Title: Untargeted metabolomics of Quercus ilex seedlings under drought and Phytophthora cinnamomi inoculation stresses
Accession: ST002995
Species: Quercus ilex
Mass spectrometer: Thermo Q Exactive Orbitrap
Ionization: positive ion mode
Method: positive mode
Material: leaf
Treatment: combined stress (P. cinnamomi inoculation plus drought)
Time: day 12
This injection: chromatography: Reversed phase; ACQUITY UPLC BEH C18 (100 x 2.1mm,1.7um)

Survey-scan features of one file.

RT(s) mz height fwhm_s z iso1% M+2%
354 114.0911 2.2e6 4 - - -
354 325.1277 1.9e6 4 - - -
354 471.0890 1.2e6 3 - - -
354 233.0780 9.4e5 3 - - -
354 151.1115 7.6e6 4 1 10 -
354 302.6905 5.6e6 3 2 29 -
354 611.4846 4.7e6 4 1 35 -
354 583.4534 4.3e6 3 1 36 -
354 109.1010 3.5e6 6 - - -
354 653.1102 3.1e6 4 1 38 -
354 569.2797 2.7e6 4 1 27 -
354 542.2590 2.4e6 3 1 32 -
354 204.1592 1.9e6 4 - - -
354 294.7083 1.7e6 3 - - -
354 293.1379 1.6e6 6 - - -
354 396.3090 1.5e6 3 - - -
354 307.1171 1.4e6 4 - - -
354 586.3058 1.3e6 4 - - -
354 507.2216 1.2e6 3 - - -
354 604.3822 1.0e6 4 - - -
354 304.1170 9.1e5 4 - - -
355 591.2614 4.7e6 6 1 34 -
355 435.2219 3.2e6 5 1 19 -
355 350.2168 2.4e6 5 - - -
355 175.1479 1.2e6 3 - - -
355 232.1904 1.2e6 4 - - -
355 479.1880 9.3e5 3 - - -
356 523.2166 3.7e6 3 - - -
356 561.2511 2.7e6 4 1 26 -
356 193.1585 1.4e6 7 - - -
356 413.1566 1.1e6 3 - - -
356 472.8470 8.7e5 3 - - -
357 627.2403 5.7e6 4 1 34 8
357 207.1016 2.6e6 4 - - -
357 429.1514 2.0e6 3 - - -
357 275.0910 1.8e6 4 - - -
357 545.1986 1.6e6 3 - - -
357 523.1780 1.2e6 2 - - -
357 191.1037 9.9e5 4 - - -
357 391.1746 9.8e5 3 - - -
358 299.1486 6.6e6 3 1 14 -
358 149.0959 5.4e6 4 1 11 -
358 401.2868 3.8e6 3 - - -
358 135.0802 3.3e6 4 - - -
358 451.1568 2.9e6 5 1 23 -
358 165.0755 2.9e6 5 - - -
358 129.0544 2.4e6 86 - - -
358 413.1777 1.8e6 4 - - -
358 407.1694 1.8e6 6 1 24 -
358 417.2113 1.6e6 8 - - -
358 379.3048 1.3e6 3 - - -
358 485.1987 1.3e6 8 - - -
358 415.1725 1.2e6 5 - - -
358 316.1751 1.1e6 3 - - -
358 186.1485 1.0e6 5 - - -
358 405.1286 1.0e6 4 - - -
358 211.1689 8.3e5 6 - - -
359 193.0857 4.9e6 4 1 10 -
359 593.2195 3.9e6 4 - - -
359 189.0370 1.2e6 12 - - -
359 161.0594 1.1e6 8 - - -
359 95.0853 8.5e5 4 - - -
359 393.1878 8.3e6 4 1 22 -
359 371.2059 5.6e6 4 1 22 -
359 595.2137 5.0e6 3 1 35 -
359 133.1009 4.6e6 4 - - -
359 347.1484 3.6e6 3 - - -
359 399.2711 3.3e6 4 - - -
359 345.1328 3.2e6 3 1 22 -
359 375.1432 3.0e6 4 - - -
359 327.1585 2.5e6 3 - - -
359 247.1300 1.8e6 8 - - -
359 459.1619 1.5e6 3 - - -
359 475.1780 1.2e6 5 - - -
359 508.2139 1.0e6 4 - - -
359 269.1721 9.1e5 4 - - -
359 657.2511 8.0e5 7 - - -
360 249.1457 7.3e6 4 - - -
360 191.1427 6.6e6 4 1 14 -
360 403.1568 4.4e6 3 - - -
360 345.1691 3.5e6 4 1 23 -
360 237.0753 3.1e6 3 - - -
360 137.0959 2.4e6 5 - - -
360 452.2483 2.4e6 8 1 23 -
360 385.1629 1.8e6 5 - - -
360 337.2092 1.7e6 3 - - -
360 315.2274 1.5e6 3 - - -
360 507.1126 1.0e6 3 - - -
360 237.0879 8.1e5 10 - - -
360 149.1323 7.9e5 5 - - -
361 171.1489 8.3e6 4 - - -
361 227.1275 7.5e6 3 1 13 -
361 481.1674 7.1e6 4 1 23 -
361 221.1169 2.7e6 3 - - -
361 343.1535 2.7e6 3 - - -
361 193.0493 2.5e6 3 - - -
361 249.1094 2.5e6 4 - - -
361 181.0856 2.2e6 5 - - -
361 441.1901 2.2e6 3 - - -
361 476.2119 1.7e6 5 - - -
361 591.1741 1.6e6 3 - - -
361 168.1016 1.4e6 3 - - -
361 177.0907 1.4e6 3 - - -
361 147.1166 1.3e6 4 - - -
361 313.1430 1.2e6 3 - - -
361 459.1831 1.1e6 3 - - -
362 471.0891 4.9e6 3 1 25 -
362 287.0545 4.3e6 3 1 16 -
362 340.2590 4.1e6 3 2 36 -
362 205.0831 2.8e6 3 - - -
362 511.1779 2.0e6 3 - - -
362 165.0908 1.9e6 4 - - -
363 325.1278 7.6e6 3 1 18 -
363 377.1590 7.5e6 3 1 23 -
363 517.2249 6.3e6 4 1 22 -
363 163.0602 4.6e6 13 - - -
363 523.2166 4.0e6 3 - - -
363 211.0962 3.6e6 4 - - -
363 810.6052 3.1e6 3 1 48 -
363 487.1956 2.5e6 3 - - -
363 181.0707 2.3e6 11 - - -
363 195.0865 2.2e6 12 - - -
363 505.2059 2.2e6 3 1 30 -
363 307.1172 1.5e6 3 - - -
363 103.0540 1.5e6 3 - - -
363 495.2428 1.4e6 4 - - -
363 199.0963 1.4e6 2 - - -
363 615.1337 1.3e6 3 - - -
363 512.2694 9.5e5 3 - - -
363 801.2928 8.9e5 4 - - -
363 343.1382 8.9e5 3 - - -
363 359.1483 1.9e6 4 - - -
363 527.1364 1.6e6 3 - - -
363 525.2301 1.4e6 4 1 24 -
363 503.2478 8.8e5 4 - - -
363 471.1833 8.7e5 7 - - -
363 397.1849 8.0e5 7 - - -
364 211.1689 6.8e6 4 1 14 -
364 539.2690 4.0e6 4 1 25 -
364 556.2956 2.6e6 4 - - -
364 543.2404 1.4e6 3 - - -
364 289.1119 1.4e6 4 - - -
364 709.2668 1.4e6 3 - - -
364 521.1623 9.4e5 7 - - -
364 371.1672 9.1e5 5 - - -
364 343.1727 8.3e5 7 - - -
364 348.2565 7.9e5 3 - - -
365 427.1932 3.1e6 4 - - -
365 341.1378 1.8e6 4 - - -
365 611.2463 9.7e5 4 - - -
365 499.1801 8.2e5 3 - - -
366 317.0650 5.2e6 4 1 17 -
366 413.1566 4.4e6 4 1 23 -
366 509.1282 2.6e6 4 - - -
366 406.2218 1.5e6 3 - - -
366 531.1101 1.2e6 4 - - -
366 477.1936 9.6e5 3 - - -
366 279.5493 8.0e5 3 - - -
367 383.1459 8.3e6 4 1 22 -
367 193.1585 5.0e6 5 1 14 -
367 175.1478 4.7e6 3 - - -
367 487.1934 2.9e6 3 1 32 -
367 417.2817 2.4e6 6 1 22 -
367 453.1730 1.4e6 5 - - -
367 419.0966 1.2e6 3 - - -
367 313.1318 1.1e6 3 - - -
367 431.1905 8.2e5 4 - - -
368 579.2202 5.3e6 6 1 34 -
368 225.1482 4.9e6 6 - - -
368 509.2161 1.9e6 6 - - -
368 609.2310 1.8e6 6 - - -
368 539.2275 1.5e6 7 - - -
368 249.1117 1.2e6 4 - - -
368 137.1323 1.2e6 4 - - -
368 419.1880 1.1e6 4 - - -
368 574.2647 1.1e6 5 - - -
368 541.2250 1.0e6 3 - - -
368 387.2006 9.3e5 5 - - -
368 401.2866 5.5e6 4 1 22 -
368 595.2351 3.8e6 5 1 28 -
368 170.1536 1.6e6 3 - - -
368 469.1849 1.6e6 3 - - -
368 327.1585 1.5e6 5 - - -
368 461.1984 1.2e6 4 - - -
368 379.3047 1.2e6 5 - - -
368 529.3890 1.1e6 4 - - -
368 188.1642 1.1e6 5 - - -
368 576.2804 9.7e5 3 - - -
368 493.2212 8.9e5 4 - - -
368 553.1881 8.8e5 7 - - -
368 590.2796 8.2e5 6 - - -
369 265.1043 2.0e6 4 - - -
369 371.1478 1.3e6 5 - - -
369 393.1861 1.2e6 5 - - -
369 161.0957 8.5e5 5 - - -
370 169.1219 8.4e6 4 1 9 -
370 459.2196 2.0e6 5 1 24 -
370 191.1036 1.4e6 7 - - -
370 575.2672 1.3e6 6 - - -
370 237.1480 1.3e6 4 - - -
371 202.1434 7.8e6 4 1 9 -
371 422.1377 6.0e6 3 - - -
371 81.0697 5.9e6 4 - - -
371 95.0853 5.1e6 5 - - -
371 109.0646 3.9e6 4 - - -
371 230.1746 3.2e6 4 - - -
371 219.1012 3.2e6 11 - - -
371 119.0853 3.2e6 5 - - -
371 93.0697 3.0e6 5 - - -
371 591.2829 3.0e6 3 - - -
371 241.0365 2.6e6 4 - - -
371 223.0727 2.5e6 4 - - -
371 208.0542 2.3e6 4 - - -
371 561.3235 2.2e6 3 1 33 -
371 255.0898 1.9e6 5 - - -
371 595.2136 1.7e6 4 - - -
371 107.0488 1.6e6 4 - - -
371 351.2162 1.5e6 3 - - -
371 373.1826 1.4e6 5 - - -
371 103.0540 1.3e6 8 - - -
371 270.0543 1.2e6 3 - - -
371 539.3413 1.2e6 3 - - -
371 316.0600 9.4e5 5 - - -
371 285.1180 9.1e5 4 - - -
371 131.0853 9.0e5 4 - - -
371 213.1482 8.9e5 4 - - -
371 321.0403 8.9e5 3 - - -
371 77.0383 8.5e5 4 - - -
371 140.0679 8.3e5 12 - - -
371 293.0358 8.0e5 4 - - -
371 657.2506 4.3e6 4 1 35 -
371 525.1569 4.3e6 4 - - -
371 505.2245 4.2e6 4 1 24 41
371 777.3079 3.7e6 5 1 37 -
371 221.1531 3.2e6 3 - - -
371 487.2142 3.0e6 9 - - -
371 475.1777 2.6e6 3 - - -
371 261.1456 2.6e6 3 - - -
371 199.1326 2.5e6 4 - - -
371 253.0915 2.2e6 4 - - -
371 593.2197 1.8e6 3 - - -
371 91.0539 1.6e6 5 - - -
371 483.2426 1.6e6 3 - - -
371 302.0806 1.6e6 4 - - -
371 79.0539 1.5e6 5 - - -
371 301.0955 1.3e6 5 - - -
371 535.1773 1.2e6 4 - - -
371 145.0856 1.2e6 4 - - -
371 243.0318 1.2e6 4 - - -
371 335.1331 1.1e6 5 - - -
371 317.0286 9.1e5 5 - - -
371 122.0724 9.1e5 3 - - -
372 209.0805 6.5e6 6 1 11 -
372 207.0650 3.3e6 5 1 12 -
372 334.1854 2.7e6 3 - - -
372 125.0958 2.0e6 6 - - -
372 299.1485 1.6e6 6 - - -
372 545.2559 1.6e6 5 - - -
372 415.2659 1.3e6 4 - - -
372 829.2877 1.3e6 4 1 41 -
372 317.1589 8.9e5 3 - - -
373 213.1118 8.1e6 4 - - -
373 195.1014 7.9e6 4 - - -
373 265.1406 7.6e6 3 1 13 -
373 227.1273 6.5e6 4 - - -
373 560.2694 3.6e6 3 1 29 -
373 329.1589 3.6e6 4 1 19 -
373 199.0962 3.5e6 4 - - -
373 260.1852 2.1e6 3 - - -
373 579.2035 2.1e6 3 - - -
373 153.0908 2.0e6 5 - - -
373 477.2110 1.8e6 8 1 33 -
373 475.1934 1.7e6 3 - - -
373 284.0337 1.5e6 6 - - -
373 485.1984 1.3e6 7 - - -
373 183.1377 1.2e6 4 - - -
373 315.1584 1.0e6 4 - - -
373 283.1535 8.1e5 6 - - -
374 135.0802 6.3e6 4 - - -
374 209.1143 3.2e6 3 - - -
374 283.0485 2.9e6 3 - - -
374 220.1304 1.8e6 4 - - -
374 291.0984 1.6e6 5 - - -
374 295.1876 9.1e5 9 - - -
374 243.0599 8.3e5 3 - - -
375 463.3246 7.5e6 3 1 24 -
375 441.3428 4.4e6 4 - - -
375 131.0489 4.3e6 5 - - -
375 211.0935 3.7e6 3 - - -
375 325.1276 3.1e6 5 1 18 -
375 377.1588 3.0e6 4 - - -
375 471.2191 2.5e6 7 1 31 -
375 523.2165 1.5e6 4 - - -
375 217.1431 1.5e6 4 - - -
375 198.1486 1.4e6 4 - - -
375 461.1983 1.3e6 4 - - -
375 503.2091 1.0e6 4 - - -
375 699.2824 8.3e5 3 - - -
375 247.1300 7.8e6 4 - - -
375 241.1430 7.0e6 3 1 12 -
375 249.1456 2.7e6 4 - - -
375 453.1723 2.4e6 5 1 25 -
375 263.1250 2.4e6 4 - - -
375 505.2041 2.4e6 3 - - -
375 189.1270 2.0e6 6 - - -
375 113.0594 1.8e6 4 - - -
375 558.2537 1.8e6 3 - - -
375 431.1903 1.5e6 3 - - -
375 799.2772 9.4e5 5 1 39 -
376 396.8008 6.9e6 3 2 45 -
376 399.2710 6.6e6 3 1 21 -
376 165.1271 6.0e6 3 - - -
376 155.1063 3.7e6 4 - - -
376 350.2167 3.2e6 6 - - -
376 325.1617 2.9e6 4 - - -
376 137.0959 2.7e6 4 - - -
376 449.1070 2.5e6 4 - - -
376 404.2272 2.4e6 3 - - -
376 227.1637 2.0e6 4 - - -
376 575.2666 9.2e5 2 - - -
376 179.1426 8.9e5 3 - - -
377 356.2535 3.8e6 3 - - -
377 475.2141 2.7e6 3 - - -
377 333.1903 1.9e6 5 - - -
377 769.2666 1.6e6 2 1 43 -
377 223.1326 1.6e6 4 - - -
377 323.2578 1.4e6 4 - - -
377 205.1220 1.4e6 5 - - -
377 413.1796 1.3e6 7 - - -
377 377.2894 1.0e6 5 - - -
377 359.2782 9.1e5 3 - - -
378 453.2322 1.6e6 5 - - -
378 216.1955 1.0e6 5 - - -
378 387.1431 9.1e5 10 - - -
379 75.5002 8.3e6 3 - - -
379 696.5372 8.1e6 5 1 52 10
379 75.4990 6.5e6 4 - - -
379 368.2186 6.4e6 4 2 37 -
379 77.9427 6.1e6 4 - - -
379 77.9414 5.3e6 5 - - -
379 382.7277 4.6e6 3 2 57 -
379 724.5685 3.5e6 5 1 37 -
379 698.4845 3.4e6 3 2 105 -
379 85.0636 2.7e6 4 - - -
379 75.6117 2.5e6 3 - - -
379 75.6104 2.3e6 3 - - -
379 114.0913 2.1e6 3 - - -
379 369.2160 2.1e6 3 2 50 -
379 78.0541 2.0e6 5 - - -
379 78.0528 1.8e6 5 - - -
379 199.1325 1.5e6 5 - - -
379 763.4630 1.1e6 3 - - -
379 131.0853 9.1e5 4 - - -
379 395.1696 8.5e5 5 - - -
379 287.1160 8.1e5 3 - - -
379 366.7142 5.4e6 4 2 67 -
379 93.0697 4.7e6 5 - - -
379 211.1300 4.1e6 4 - - -
379 717.4662 2.2e6 5 1 56 -
379 170.1536 2.0e6 5 - - -
379 331.2543 1.5e6 3 - - -
379 361.2285 1.3e6 3 - - -
379 375.2410 1.1e6 3 - - -
379 340.7887 1.0e6 3 - - -
379 372.2129 9.8e5 3 - - -
379 85.1889 9.0e5 3 - - -
379 371.2151 8.9e5 3 - - -
380 253.1430 5.9e6 4 - - -
380 255.0899 5.0e6 5 1 16 -
380 205.0857 3.3e6 5 - - -
380 271.1536 3.1e6 4 - - -
380 330.1087 2.2e6 4 - - -
380 418.1620 1.7e6 3 - - -
380 239.1638 1.6e6 4 - - -
380 701.5567 1.6e6 5 - - -
380 167.1427 1.5e6 5 - - -
380 235.1325 1.5e6 4 - - -
380 95.0853 1.5e6 6 - - -
380 503.1215 1.3e6 3 - - -
380 235.0961 1.2e6 5 - - -
380 189.1482 1.2e6 4 - - -
380 859.3146 1.1e6 3 - - -
380 173.0594 9.5e5 3 - - -
380 436.1962 9.5e5 3 - - -
380 239.1124 9.5e5 4 - - -
380 217.1220 8.7e5 3 - - -
381 97.0646 7.0e6 3 - - -
381 171.1376 4.5e6 4 1 13 -
381 491.1175 3.9e6 3 1 25 -
381 306.1907 2.8e6 4 - - -
382 191.1427 7.3e6 4 1 12 -
382 133.1009 4.8e6 4 - - -
382 137.0958 2.6e6 4 - - -
382 513.0995 1.8e6 3 - - -
382 287.0546 1.3e6 3 - - -
382 657.2504 1.0e6 4 1 48 -
382 521.1985 9.1e5 5 - - -
383 363.1771 6.4e6 4 1 18 -
383 371.1482 5.2e6 4 1 22 -
383 247.1300 3.9e6 4 - - -
